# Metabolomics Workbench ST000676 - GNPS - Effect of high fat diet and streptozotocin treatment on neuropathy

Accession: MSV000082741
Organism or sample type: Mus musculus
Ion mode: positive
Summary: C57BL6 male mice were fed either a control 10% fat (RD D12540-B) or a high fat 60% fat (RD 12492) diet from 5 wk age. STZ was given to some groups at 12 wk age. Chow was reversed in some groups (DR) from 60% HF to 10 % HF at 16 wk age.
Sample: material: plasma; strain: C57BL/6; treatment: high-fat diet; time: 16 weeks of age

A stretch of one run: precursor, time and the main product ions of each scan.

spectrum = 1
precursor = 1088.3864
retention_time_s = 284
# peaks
467.240, 26
467.381, 5
468.253, 38
616.171, 100
621.319, 13
643.256, 5
643.295, 39
644.286, 38
1026.506, 11
1088.398, 45

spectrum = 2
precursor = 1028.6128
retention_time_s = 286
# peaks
391.283, 2
509.185, 3
565.243, 8
621.308, 100
638.335, 41
1028.613, 15

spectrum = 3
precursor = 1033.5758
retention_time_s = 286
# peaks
413.265, 35
643.290, 67
1033.567, 100

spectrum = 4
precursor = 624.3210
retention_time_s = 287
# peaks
224.054, 2
336.183, 2
455.128, 4
456.129, 4
510.188, 2
511.188, 12
512.193, 17
567.251, 5
568.253, 16
624.319, 100

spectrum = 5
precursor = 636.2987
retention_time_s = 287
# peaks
184.072, 12
509.188, 5
512.211, 5
565.224, 15
565.270, 20
589.290, 54
619.287, 44
619.311, 37
619.461, 5
621.305, 100

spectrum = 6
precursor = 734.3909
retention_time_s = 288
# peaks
114.092, 4
335.174, 1
453.117, 1
509.186, 4
565.244, 4
616.163, 1
621.308, 100
674.187, 2
674.217, 1
734.388, 76

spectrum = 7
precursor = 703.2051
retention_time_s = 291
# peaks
355.069, 16
356.070, 19
371.101, 16
372.102, 20
430.088, 17
446.121, 17
643.294, 28
644.298, 10
668.172, 10
703.213, 100

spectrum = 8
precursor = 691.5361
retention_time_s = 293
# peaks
184.073, 19
301.141, 31
413.267, 100
691.538, 71

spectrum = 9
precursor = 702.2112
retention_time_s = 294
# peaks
184.074, 20
281.053, 10
341.016, 16
355.069, 34
371.102, 38
429.087, 27
445.118, 28
643.292, 25
667.170, 8
702.211, 100

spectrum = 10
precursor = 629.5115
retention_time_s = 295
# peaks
253.195, 8
271.199, 11
307.241, 8
335.231, 6
351.345, 7
353.241, 65
371.257, 100
389.267, 91
611.497, 10
612.439, 16

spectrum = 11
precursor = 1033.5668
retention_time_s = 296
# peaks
413.266, 49
643.290, 47
1033.569, 100

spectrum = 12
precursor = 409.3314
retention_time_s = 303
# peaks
71.088, 5
113.133, 7
149.022, 88
150.025, 40
167.034, 17
168.036, 10
279.156, 7
280.169, 11
392.286, 100
409.330, 39

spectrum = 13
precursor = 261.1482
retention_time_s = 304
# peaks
98.976, 100
99.978, 71
139.999, 33
160.001, 43
160.101, 21
190.165, 23
226.150, 25
242.999, 35
244.084, 35
244.111, 35

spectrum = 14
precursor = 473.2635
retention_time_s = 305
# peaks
57.071, 3
59.061, 13
147.019, 5
301.143, 7
361.165, 6
413.259, 8
414.262, 9
417.162, 24
417.190, 3
473.262, 100

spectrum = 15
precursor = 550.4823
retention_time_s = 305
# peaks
88.112, 44
366.850, 4
438.186, 14
488.875, 7
489.251, 10
490.262, 21
494.265, 17
550.482, 100

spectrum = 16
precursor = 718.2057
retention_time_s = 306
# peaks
184.073, 20
185.075, 2
557.162, 2
616.176, 100
617.172, 2
700.568, 1
718.202, 23

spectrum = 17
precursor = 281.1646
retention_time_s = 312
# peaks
121.028, 4
122.030, 7
123.033, 3
149.022, 59
150.026, 86
151.028, 100
205.086, 5
206.089, 8
207.091, 20
281.164, 31

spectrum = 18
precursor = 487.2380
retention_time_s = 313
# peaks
97.075, 3
147.018, 8
147.116, 3
165.030, 5
228.999, 5
305.028, 4
361.091, 10
417.158, 100
445.365, 3
487.238, 57

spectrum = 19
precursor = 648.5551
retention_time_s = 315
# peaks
159.117, 2
319.243, 3
337.252, 13
343.263, 2
355.264, 66
373.274, 80
391.284, 100
613.519, 4
631.531, 12
648.556, 43

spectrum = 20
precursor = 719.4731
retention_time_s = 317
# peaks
184.072, 64
219.174, 23
441.294, 7
496.280, 2
616.175, 23
617.180, 100
618.176, 7
674.210, 2
702.447, 28
719.478, 38

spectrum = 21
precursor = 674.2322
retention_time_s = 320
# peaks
355.262, 8
373.266, 5
373.283, 6
391.286, 8
417.307, 3
557.157, 5
614.178, 44
616.177, 100
657.527, 9
674.225, 25

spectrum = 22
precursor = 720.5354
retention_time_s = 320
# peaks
184.073, 9
335.236, 4
353.250, 6
371.261, 4
445.298, 4
463.307, 11
558.512, 4
616.172, 7
703.548, 24
720.540, 100

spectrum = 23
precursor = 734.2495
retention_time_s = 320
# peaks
184.072, 1
455.300, 1
616.178, 100
632.168, 1
638.161, 1
674.227, 20
734.239, 7

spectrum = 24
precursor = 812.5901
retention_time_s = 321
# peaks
184.072, 13
723.549, 3
753.458, 2
754.537, 100
782.500, 2
794.577, 1
812.591, 62

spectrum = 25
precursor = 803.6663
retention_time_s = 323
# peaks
184.073, 42
185.076, 3
219.175, 3
220.177, 1
301.147, 2
350.174, 2
413.266, 80
568.334, 2
786.508, 11
803.664, 100

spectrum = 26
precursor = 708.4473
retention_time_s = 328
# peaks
88.113, 100
184.074, 30
317.116, 6
430.256, 6
593.490, 7
593.527, 21
621.346, 15
621.366, 26
648.169, 5
691.490, 14

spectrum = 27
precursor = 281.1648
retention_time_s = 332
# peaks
121.029, 4
122.033, 3
123.034, 4
149.022, 57
150.026, 73
151.028, 100
205.086, 3
206.089, 6
207.093, 16
281.165, 21

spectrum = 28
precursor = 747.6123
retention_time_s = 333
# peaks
184.071, 15
301.140, 100
469.365, 57
689.558, 82
747.609, 14

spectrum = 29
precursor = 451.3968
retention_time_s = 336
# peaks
151.075, 24
165.090, 32
177.090, 25
265.180, 16
293.209, 15
307.227, 19
321.241, 17
373.311, 25
391.320, 43
409.331, 100

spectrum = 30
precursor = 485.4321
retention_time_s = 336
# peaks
59.063, 31
301.149, 3
467.351, 11
483.903, 4
485.431, 100

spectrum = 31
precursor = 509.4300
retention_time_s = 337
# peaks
59.063, 27
71.088, 2
118.086, 2
119.029, 6
177.090, 2
275.197, 3
335.246, 4
409.332, 4
451.383, 21
509.429, 100

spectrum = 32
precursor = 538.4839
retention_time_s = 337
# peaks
88.113, 62
165.084, 6
191.109, 5
265.174, 4
355.305, 3
409.333, 26
451.376, 53
462.232, 4
521.529, 5
538.479, 100

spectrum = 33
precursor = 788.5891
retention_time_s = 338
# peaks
184.073, 13
599.508, 2
730.540, 100
788.590, 47

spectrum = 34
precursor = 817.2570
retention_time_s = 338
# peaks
179.106, 12
184.072, 31
219.174, 28
470.234, 9
730.537, 100
800.527, 19
800.569, 10
804.567, 10
806.575, 9
817.259, 31

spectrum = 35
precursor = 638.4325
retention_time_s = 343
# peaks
88.114, 9
223.055, 2
279.112, 3
335.177, 4
397.051, 2
453.121, 5
509.186, 23
565.248, 15
621.308, 100
638.429, 65

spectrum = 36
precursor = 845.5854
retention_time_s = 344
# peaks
59.061, 2
60.066, 1
184.072, 4
185.074, 1
585.529, 1
756.553, 2
757.551, 10
758.553, 42
779.528, 1
845.587, 100

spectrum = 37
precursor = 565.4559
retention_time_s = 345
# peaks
59.064, 18
137.090, 2
223.052, 2
428.370, 3
429.366, 4
429.384, 9
487.856, 2
489.395, 59
505.435, 7
565.454, 100

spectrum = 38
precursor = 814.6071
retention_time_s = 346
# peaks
184.073, 12
631.466, 3
755.460, 4
756.552, 100

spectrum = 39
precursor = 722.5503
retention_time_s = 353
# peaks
184.073, 5
185.077, 1
280.263, 1
462.800, 1
502.497, 4
520.508, 5
682.448, 1
693.011, 4
693.514, 1
722.550, 100

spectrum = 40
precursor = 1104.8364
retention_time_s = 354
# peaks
184.072, 13
542.494, 7
666.475, 9
703.575, 100
704.576, 10
725.555, 88
726.566, 14
782.577, 16
804.550, 18
1104.840, 16

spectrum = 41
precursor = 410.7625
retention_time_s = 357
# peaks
86.097, 2
150.022, 4
163.028, 1
317.168, 7
319.194, 100
320.198, 9
321.199, 5
357.220, 2
393.298, 2
410.762, 33

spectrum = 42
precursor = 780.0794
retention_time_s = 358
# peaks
184.073, 100
595.468, 6
596.471, 18
597.475, 17
621.479, 4
719.469, 6
720.469, 14
721.470, 24
756.557, 32
778.537, 33

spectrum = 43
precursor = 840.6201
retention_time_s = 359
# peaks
184.073, 10
782.569, 100
840.616, 30

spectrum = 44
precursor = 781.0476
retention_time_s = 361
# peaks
184.073, 100
185.077, 10
597.476, 7
598.481, 3
721.468, 6
722.466, 6
756.548, 4
757.556, 3
778.538, 4
781.047, 8

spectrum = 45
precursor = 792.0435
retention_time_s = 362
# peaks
184.072, 33
369.351, 19
370.354, 20
587.502, 14
609.485, 73
651.532, 54
733.477, 100
733.554, 18
778.536, 16
779.543, 17

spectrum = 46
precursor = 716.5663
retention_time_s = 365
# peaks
184.072, 82
252.268, 15
264.265, 31
506.490, 12
518.494, 32
518.511, 9
523.520, 8
536.502, 66
698.550, 100
698.578, 45

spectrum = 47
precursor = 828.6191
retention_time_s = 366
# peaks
146.981, 3
623.501, 11
645.485, 72
769.478, 100
770.578, 3
825.908, 3

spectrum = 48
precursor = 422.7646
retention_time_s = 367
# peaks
86.097, 3
125.001, 3
163.016, 4
191.040, 2
231.065, 2
295.196, 2
367.195, 100
368.197, 6
419.253, 9
422.762, 36

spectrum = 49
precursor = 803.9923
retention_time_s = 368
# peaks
184.073, 100
185.074, 9
220.180, 7
621.481, 6
745.460, 3
782.574, 68
783.561, 64
783.599, 10
784.562, 20
784.602, 6

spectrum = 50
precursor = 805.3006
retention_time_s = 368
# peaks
125.002, 2
184.073, 100
185.078, 3
622.483, 5
645.493, 4
745.478, 2
746.485, 7
782.561, 8
782.598, 2
787.640, 2

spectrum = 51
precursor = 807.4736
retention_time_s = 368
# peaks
86.097, 5
125.000, 12
184.073, 100
184.857, 7
184.962, 5
185.075, 38
496.340, 4
497.343, 5
624.507, 3
805.000, 29

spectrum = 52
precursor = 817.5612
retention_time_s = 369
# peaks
184.073, 25
645.485, 15
646.488, 3
769.478, 20
770.483, 3
806.570, 100
807.571, 25
808.574, 5
809.579, 4
810.588, 3

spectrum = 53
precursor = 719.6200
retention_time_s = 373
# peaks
125.000, 2
184.073, 100
185.076, 34
186.077, 13
578.506, 2
701.585, 5
717.303, 2

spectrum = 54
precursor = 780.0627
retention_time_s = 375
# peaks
146.982, 4
184.073, 44
185.076, 6
575.499, 7
597.482, 31
721.473, 39
758.564, 74
759.571, 100
760.571, 48
761.605, 2

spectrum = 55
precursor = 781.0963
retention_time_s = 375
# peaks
184.072, 53
597.484, 52
598.488, 87
721.477, 67
722.480, 100
758.567, 67
759.565, 17
759.593, 21
760.572, 40
761.578, 24

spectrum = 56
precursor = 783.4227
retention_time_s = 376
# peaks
86.097, 3
125.000, 8
184.072, 100
185.075, 44
496.339, 3
497.340, 3
781.074, 14

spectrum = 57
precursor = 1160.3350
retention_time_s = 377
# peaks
184.072, 7
597.490, 5
721.467, 5
758.573, 63
759.568, 9
780.552, 100
781.551, 19
782.566, 29
804.551, 41
1160.340, 48

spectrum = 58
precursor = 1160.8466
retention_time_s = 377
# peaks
184.072, 13
758.571, 81
759.570, 42
780.552, 100
781.552, 55
782.568, 58
783.580, 17
804.549, 57
805.552, 36
1160.844, 67

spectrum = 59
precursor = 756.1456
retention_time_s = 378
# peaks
124.998, 3
184.074, 100
185.077, 7
186.077, 4
615.539, 23

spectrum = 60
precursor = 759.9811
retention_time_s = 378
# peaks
86.098, 4
125.001, 10
184.073, 100
184.857, 3
184.963, 5
185.076, 36
186.077, 4
496.340, 3
497.344, 4
757.153, 13
